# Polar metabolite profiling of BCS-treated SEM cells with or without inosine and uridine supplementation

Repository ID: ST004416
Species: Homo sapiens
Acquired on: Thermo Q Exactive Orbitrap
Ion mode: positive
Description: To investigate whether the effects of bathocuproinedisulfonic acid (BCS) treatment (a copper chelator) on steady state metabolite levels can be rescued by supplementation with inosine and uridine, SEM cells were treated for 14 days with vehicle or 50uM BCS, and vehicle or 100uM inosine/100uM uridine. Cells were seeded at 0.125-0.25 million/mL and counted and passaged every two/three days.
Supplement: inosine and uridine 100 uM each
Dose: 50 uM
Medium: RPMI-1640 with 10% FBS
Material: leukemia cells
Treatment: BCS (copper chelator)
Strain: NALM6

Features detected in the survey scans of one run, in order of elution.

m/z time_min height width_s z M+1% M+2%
134.035 4.94 6.3e5 24 - - -
681.482 4.94 1.2e5 63 - - -
368.425 4.94 1.2e5 37 - - -
720.551 4.94 1.1e5 73 - - -
771.568 4.94 1.1e5 36 - - -
433.330 4.94 1.1e5 16 - - -
123.092 4.96 5.2e5 13 - - -
140.044 4.96 4.0e5 24 - - -
157.071 4.96 1.9e5 23 - - -
90.547 4.96 1.4e5 10 - - -
123.080 4.96 1.4e5 23 - - -
502.244 4.96 1.2e5 13 - - -
134.031 4.96 1.0e5 14 - - -
163.112 4.96 9.7e4 24 - - -
155.069 4.98 1.0e6 24 - - -
158.068 4.98 1.0e6 25 - - -
532.384 4.98 3.1e5 140 - - -
131.081 4.98 2.7e5 32 - - -
817.932 4.98 2.7e5 122 - - -
206.066 4.98 2.6e5 43 - - -
204.134 4.98 2.4e5 27 - - -
107.065 4.98 1.5e5 28 - - -
702.539 4.98 1.4e5 47 - - -
84.620 4.98 1.3e5 8 - - -
368.315 4.98 1.3e5 39 - - -
188.055 4.98 1.2e5 33 - - -
468.389 4.98 1.0e5 5 - - -
156.124 4.98 9.9e4 10 - - -
721.591 4.98 9.1e4 9 - - -
167.034 4.98 7.5e4 13 - - -
159.092 5.00 2.8e5 25 - - -
144.081 5.00 2.4e5 23 - - -
267.083 5.00 1.0e5 9 - - -
135.027 5.02 4.5e5 25 - - -
146.060 5.02 3.5e5 28 - - -
414.029 5.02 2.1e5 13 - - -
87.399 5.02 1.5e5 18 - - -
172.141 5.02 1.4e5 237 - - -
196.060 5.02 1.0e5 7 - - -
350.002 5.02 8.4e4 10 - - -
794.568 5.02 7.6e4 15 - - -
489.360 5.02 7.3e4 10 - - -
364.989 5.04 4.3e5 46 - - -
163.071 5.04 2.5e5 24 - - -
151.058 5.04 2.2e5 18 - - -
156.067 5.04 1.9e5 22 - - -
166.053 5.04 1.7e5 31 - - -
838.628 5.04 1.4e5 67 - - -
290.240 5.04 1.1e5 22 - - -
413.774 5.04 1.0e5 9 - - -
276.088 5.04 1.0e5 27 - - -
87.623 5.04 9.1e4 74 - - -
337.031 5.04 8.2e4 22 - - -
133.079 5.04 8.2e4 29 - - -
118.065 5.06 2.4e5 31 - - -
215.131 5.06 1.5e5 12 - - -
174.128 5.06 1.4e5 113 - - -
198.104 5.06 1.2e5 25 - - -
156.029 5.06 8.6e4 13 - - -
162.112 5.06 8.3e4 28 - - -
150.065 5.08 1.7e5 22 - - -
814.686 5.08 1.4e5 80 - - -
305.268 5.08 1.2e5 48 - - -
447.346 5.08 1.1e5 31 - - -
72.050 5.08 1.1e5 32 - - -
748.614 5.08 9.7e4 18 - - -
326.253 5.08 8.8e4 10 - - -
164.055 5.10 1.9e5 20 - - -
283.078 5.10 1.7e5 58 - - -
154.050 5.10 1.3e5 21 - - -
170.117 5.12 2.6e5 65 - - -
138.055 5.12 2.0e5 53 - - -
127.073 5.12 2.0e5 17 - - -
132.081 5.12 1.9e5 30 - - -
150.053 5.12 1.5e5 8 - - -
84.620 5.12 1.3e5 13 - - -
190.071 5.12 1.3e5 37 - - -
247.088 5.12 1.2e5 24 - - -
155.045 5.12 9.3e4 8 - - -
88.076 5.13 7.0e5 219 - - -
203.139 5.13 3.6e5 31 - - -
168.011 5.13 2.4e5 47 - - -
367.005 5.13 1.8e5 31 - - -
837.617 5.13 1.2e5 43 - - -
806.568 5.13 1.0e5 23 - - -
204.087 5.15 6.9e5 65 - - -
322.295 5.15 1.5e5 84 - - -
87.399 5.15 1.4e5 37 - - -
835.603 5.15 1.2e5 45 - - -
420.319 5.15 1.2e5 72 - - -
172.067 5.15 1.1e5 21 - - -
205.082 5.15 1.1e5 45 - - -
269.211 5.15 8.3e4 6 - - -
160.060 5.17 1.5e5 39 - - -
120.070 5.17 1.2e5 14 - - -
125.090 5.17 1.1e5 27 - - -
787.665 5.17 9.3e4 12 - - -
188.056 5.17 8.7e4 5 - - -
155.107 5.17 7.7e4 10 - - -
351.010 5.19 2.4e5 46 - - -
74.024 5.19 8.2e4 12 - - -
163.148 5.19 8.2e4 9 - - -
87.511 5.19 7.4e4 24 - - -
403.118 5.21 1.1e5 35 - - -
390.120 5.23 1.3e5 29 - - -
328.109 5.23 1.3e5 55 - - -
294.115 5.23 1.2e5 65 - - -
152.034 5.23 1.1e5 39 - - -
310.310 5.23 8.7e4 8 - - -
816.930 5.25 8.5e5 181 - - -
157.170 5.25 2.4e5 39 - - -
90.547 5.25 1.4e5 13 - - -
665.464 5.25 1.3e5 85 - - -
187.071 5.25 1.1e5 6 - - -
818.930 5.25 1.0e5 34 - - -
203.055 5.25 9.3e4 15 - - -
274.274 5.25 9.2e4 21 - - -
764.602 5.25 8.7e4 18 - - -
730.537 5.25 8.5e4 13 - - -
333.299 5.25 7.8e4 8 - - -
198.087 5.25 7.7e4 8 - - -
203.175 5.27 1.6e5 16 - - -
400.305 5.27 1.4e5 61 - - -
136.039 5.27 1.3e5 28 - - -
602.001 5.27 1.0e5 18 - - -
134.081 5.29 1.8e5 30 - - -
235.081 5.29 1.4e5 17 - - -
815.464 5.29 1.2e5 37 - - -
518.034 5.29 1.2e5 24 - - -
218.102 5.29 1.0e5 24 - - -
247.088 5.29 9.5e4 45 - - -
792.552 5.29 9.2e4 12 - - -
319.081 5.29 6.4e4 7 - - -
244.093 5.31 1.8e5 23 - - -
90.547 5.31 1.6e5 28 - - -
84.620 5.31 1.3e5 31 - - -
368.264 5.31 1.2e5 98 - - -
113.023 5.31 1.2e5 28 - - -
137.071 5.31 1.2e5 37 - - -
175.148 5.31 9.6e4 37 - - -
194.085 5.31 9.5e4 12 - - -
350.157 5.31 8.3e4 7 - - -
119.085 5.33 1.7e5 43 - - -
216.086 5.33 1.6e5 69 - - -
380.984 5.33 1.5e5 33 - - -
198.043 5.33 1.3e5 21 - - -
398.010 5.33 1.2e5 52 - - -
576.004 5.33 1.1e5 23 - - -
173.056 5.35 2.5e5 40 - - -
120.061 5.35 1.6e5 16 - - -
800.614 5.35 8.4e4 32 - - -
102.051 5.37 1.7e5 16 - - -
126.055 5.37 1.1e5 66 - - -
380.336 5.37 8.8e4 15 - - -
721.591 5.37 8.6e4 8 - - -
748.615 5.37 7.7e4 12 - - -
159.076 5.38 4.0e5 28 - - -
213.098 5.38 1.6e5 83 - - -
214.091 5.38 1.5e5 51 - - -
102.082 5.38 1.4e5 12 - - -
267.083 5.38 1.1e5 16 - - -
772.619 5.38 1.1e5 24 - - -
149.071 5.38 8.0e4 9 - - -
174.160 5.38 7.8e4 8 - - -
199.144 5.38 7.8e4 13 - - -
305.102 5.40 2.6e5 15 - - -
130.061 5.40 1.8e5 55 - - -
250.109 5.40 1.8e5 20 - - -
498.027 5.40 1.7e5 31 - - -
502.244 5.40 1.1e5 52 - - -
306.098 5.42 8.0e5 18 1 13 -
129.102 5.42 5.3e5 38 - - -
421.960 5.42 1.2e5 27 - - -
811.667 5.42 9.1e4 8 - - -
793.593 5.42 8.6e4 16 - - -
121.062 5.44 1.1e5 43 - - -
128.107 5.44 7.1e4 13 - - -
780.587 5.44 6.8e4 7 - - -
141.066 5.46 5.8e5 30 - - -
186.124 5.46 9.2e4 23 - - -
433.331 5.46 8.3e4 8 - - -
271.094 5.46 8.0e4 17 - - -
830.456 5.46 7.5e4 13 - - -
276.195 5.48 2.7e5 66 - - -
288.088 5.48 2.1e5 16 - - -
144.085 5.48 1.0e5 20 - - -
448.232 5.48 9.9e4 22 - - -
242.211 5.48 9.4e4 13 - - -
123.080 5.48 9.3e4 38 - - -
163.133 5.48 8.4e4 7 - - -
237.196 5.50 4.5e5 55 1 19 -
120.070 5.50 2.2e5 16 - - -
130.164 5.50 1.4e5 14 - - -
247.109 5.50 1.1e5 15 - - -
254.084 5.50 8.1e4 12 - - -
425.287 5.52 1.9e5 47 - - -
104.059 5.52 1.7e5 22 - - -
286.248 5.52 1.3e5 52 - - -
396.199 5.52 1.1e5 42 - - -
217.118 5.52 9.8e4 18 - - -
232.098 5.52 9.5e4 8 - - -
161.092 5.52 9.5e4 28 - - -
269.211 5.52 8.5e4 24 - - -
72.044 5.54 6.4e5 40 - - -
142.123 5.54 1.4e5 65 - - -
130.154 5.54 1.3e5 20 - - -
280.100 5.54 8.7e4 12 - - -
130.086 5.56 9.2e5 21 - - -
104.070 5.56 6.6e5 28 - - -
148.097 5.56 5.7e5 29 - - -
214.071 5.56 3.5e5 78 - - -
320.078 5.56 3.5e5 42 - - -
205.118 5.56 3.4e5 60 - - -
158.118 5.56 2.1e5 29 - - -
708.487 5.56 2.0e5 170 - - -
220.081 5.56 1.0e5 40 - - -
152.047 5.56 1.0e5 36 - - -
142.086 5.56 1.0e5 17 - - -
216.196 5.56 9.6e4 18 - - -
290.240 5.56 9.2e4 8 - - -
196.060 5.56 9.1e4 43 - - -
326.253 5.56 6.9e4 13 - - -
232.081 5.58 4.5e5 40 - - -
74.060 5.58 3.5e5 40 - - -
276.071 5.58 2.9e5 20 - - -
144.138 5.58 2.4e5 52 - - -
245.194 5.58 1.8e5 68 - - -
388.253 5.58 1.3e5 38 - - -
373.280 5.58 1.2e5 17 - - -
277.199 5.58 1.0e5 32 - - -
218.102 5.58 9.8e4 20 - - -
129.066 5.58 7.5e4 10 - - -
343.113 5.58 7.0e4 9 - - -
457.303 5.60 4.3e5 127 - - -
294.081 5.60 3.4e5 16 - - -
155.154 5.60 2.3e5 13 - - -
103.052 5.60 1.4e5 29 - - -
85.028 5.60 1.2e5 40 - - -
614.483 5.60 1.1e5 36 - - -
200.184 5.60 1.0e5 32 - - -
203.055 5.60 8.7e4 9 - - -
368.425 5.60 8.5e4 9 - - -
183.102 5.60 8.3e4 8 - - -
119.081 5.62 6.7e5 28 - - -
102.057 5.62 6.4e5 10 - - -
120.068 5.62 4.0e5 7 - - -
102.059 5.62 2.7e5 10 - - -
118.089 5.62 2.1e5 5 - - -
466.907 5.62 1.3e5 22 - - -
176.139 5.62 1.1e5 18 - - -
146.154 5.62 1.1e5 25 - - -
241.079 5.62 9.5e4 12 - - -
102.060 5.62 8.6e4 9 - - -
191.066 5.62 8.6e4 7 - - -
194.085 5.62 7.5e4 7 - - -
90.055 5.63 5.5e5 36 - - -
102.052 5.63 2.8e5 12 - - -
102.082 5.63 2.0e5 9 - - -
382.134 5.63 1.5e5 31 - - -
120.101 5.63 1.3e5 30 - - -
261.130 5.63 1.2e5 46 - - -
211.180 5.63 1.2e5 35 - - -
142.050 5.63 9.3e4 5 - - -
103.039 5.63 9.1e4 20 - - -
260.185 5.63 8.8e4 14 - - -
267.083 5.63 8.0e4 12 - - -
548.010 5.65 4.8e5 20 1 22 -
194.118 5.65 1.9e5 54 - - -
120.061 5.65 1.9e5 18 - - -
118.081 5.65 1.2e5 25 - - -
150.112 5.65 9.8e4 30 - - -
258.060 5.65 9.8e4 13 - - -
220.101 5.65 9.2e4 17 - - -
164.055 5.65 8.4e4 7 - - -
122.081 5.65 8.3e4 23 - - -
155.107 5.65 8.3e4 6 - - -
136.076 5.65 7.2e4 10 - - -
262.128 5.67 2.1e5 40 - - -
338.088 5.67 1.4e5 23 - - -
260.076 5.67 1.1e5 27 - - -
233.065 5.67 1.1e5 25 - - -
319.081 5.67 9.1e4 20 - - -
187.108 5.67 7.4e4 13 - - -
228.232 5.67 6.4e4 10 - - -
156.102 5.69 5.1e5 24 - - -
342.060 5.69 2.1e5 24 - - -
118.091 5.69 1.1e5 9 - - -
302.067 5.69 1.0e5 13 - - -
251.046 5.69 6.9e4 8 - - -
396.394 5.69 6.7e4 15 - - -
182.190 5.71 6.4e5 18 1 13 -
185.165 5.71 3.6e5 14 - - -
116.102 5.71 1.7e5 15 - - -
275.074 5.71 1.5e5 18 - - -
240.050 5.71 1.0e5 27 - - -
439.136 5.71 9.9e4 18 - - -
438.220 5.71 9.4e4 21 - - -
203.062 5.71 9.3e4 35 - - -
280.162 5.71 8.9e4 31 - - -
522.252 5.71 8.4e4 21 - - -
172.116 5.71 7.8e4 8 - - -
116.037 5.73 4.6e5 7 - - -
123.097 5.73 2.2e5 22 - - -
234.077 5.73 2.0e5 74 - - -
152.070 5.73 7.5e4 20 - - -
118.052 5.73 7.4e4 10 - - -
830.456 5.75 1.2e5 24 - - -
410.073 5.77 1.9e5 28 - - -
73.084 5.77 1.3e5 13 - - -
415.028 5.77 1.2e5 10 - - -
240.152 5.77 9.6e4 22 - - -
120.090 5.77 8.5e4 7 - - -
484.253 5.77 8.4e4 14 - - -
134.118 5.79 2.7e5 18 - - -
71.939 5.79 1.1e5 21 - - -
215.139 5.79 8.4e4 20 - - -
203.175 5.81 1.2e5 9 - - -
116.047 5.81 9.3e4 15 - - -
209.077 5.81 8.3e4 10 - - -
331.208 5.81 8.2e4 15 - - -
445.177 5.81 7.3e4 25 - - -
570.457 5.83 1.5e5 95 - - -
485.394 5.83 1.1e5 25 - - -
404.308 5.83 7.5e4 14 - - -
173.165 5.85 3.4e5 14 - - -
450.933 5.85 3.4e5 36 - - -
244.079 5.85 1.4e5 22 - - -
171.186 5.85 1.2e5 10 - - -
188.128 5.85 1.1e5 53 - - -
353.324 5.85 9.3e4 14 - - -
149.060 5.85 8.7e4 12 - - -
109.076 5.85 8.5e4 14 - - -
244.154 5.85 7.4e4 9 - - -
393.150 5.87 3.3e5 21 - - -
468.389 5.87 1.3e5 33 - - -
90.547 5.87 1.3e5 17 - - -
152.034 5.87 1.3e5 13 - - -
117.102 5.87 8.7e4 17 - - -
132.138 5.88 3.9e5 13 - - -
334.160 5.88 1.8e5 17 - - -
534.026 5.88 1.4e5 14 - - -
630.048 5.88 1.2e5 36 - - -
199.144 5.88 1.0e5 20 - - -
658.509 5.88 8.9e4 14 - - -
156.065 5.88 7.1e4 7 - - -
128.143 5.90 4.2e5 13 - - -
343.259 5.90 2.3e5 43 - - -
526.431 5.90 1.8e5 141 - - -
469.399 5.90 1.6e5 29 - - -
435.141 5.90 1.3e5 7 - - -
147.080 5.90 1.1e5 13 - - -
199.001 5.90 9.1e4 12 - - -
155.045 5.90 8.0e4 7 - - -
544.015 5.92 3.1e5 16 1 32 -
512.042 5.92 2.5e5 17 - - -
242.222 5.92 2.4e5 15 - - -
118.122 5.92 1.6e5 5 - - -
858.894 5.92 1.4e5 15 - - -
158.092 5.92 1.3e5 21 - - -
428.206 5.92 9.0e4 14 - - -
477.368 5.92 9.0e4 14 - - -
241.106 5.92 7.8e4 17 - - -
163.133 5.92 7.6e4 15 - - -
153.091 5.92 7.5e4 14 - - -
432.280 5.92 7.1e4 9 - - -
815.696 5.92 6.6e4 9 - - -
370.331 5.92 6.1e4 12 - - -
121.081 5.94 5.6e5 37 - - -
157.097 5.94 4.5e5 43 - - -
852.887 5.94 3.8e5 25 1 39 41
518.369 5.94 3.0e5 28 - - -
241.112 5.94 1.5e5 21 - - -
290.240 5.94 9.0e4 21 - - -
75.076 5.96 7.8e5 38 - - -
845.437 5.96 9.0e4 15 - - -
71.073 5.96 7.6e4 8 - - -
206.077 5.98 2.0e5 16 - - -
231.134 5.98 1.9e5 22 - - -
384.295 5.98 1.6e5 72 - - -
141.139 5.98 1.4e5 12 - - -
929.988 5.98 1.2e5 10 1 71 -
166.123 5.98 1.1e5 9 - - -
136.039 5.98 1.0e5 15 - - -
430.000 5.98 9.8e4 22 - - -
115.123 5.98 9.8e4 6 - - -
163.111 5.98 9.1e4 22 - - -
264.106 5.98 7.7e4 13 - - -
135.101 5.98 7.0e4 7 - - -
117.068 6.00 9.8e5 40 - - -
165.051 6.00 9.4e5 31 1 9 17
229.154 6.00 4.5e5 31 - - -
440.942 6.00 3.1e5 35 - - -
181.028 6.00 2.4e5 17 - - -
118.122 6.00 2.2e5 10 - - -
146.165 6.00 2.1e5 30 - - -
302.243 6.00 1.6e5 59 - - -
159.149 6.00 1.5e5 15 - - -
614.482 6.00 1.4e5 7 - - -
328.109 6.00 1.2e5 17 - - -
433.331 6.00 1.2e5 28 - - -
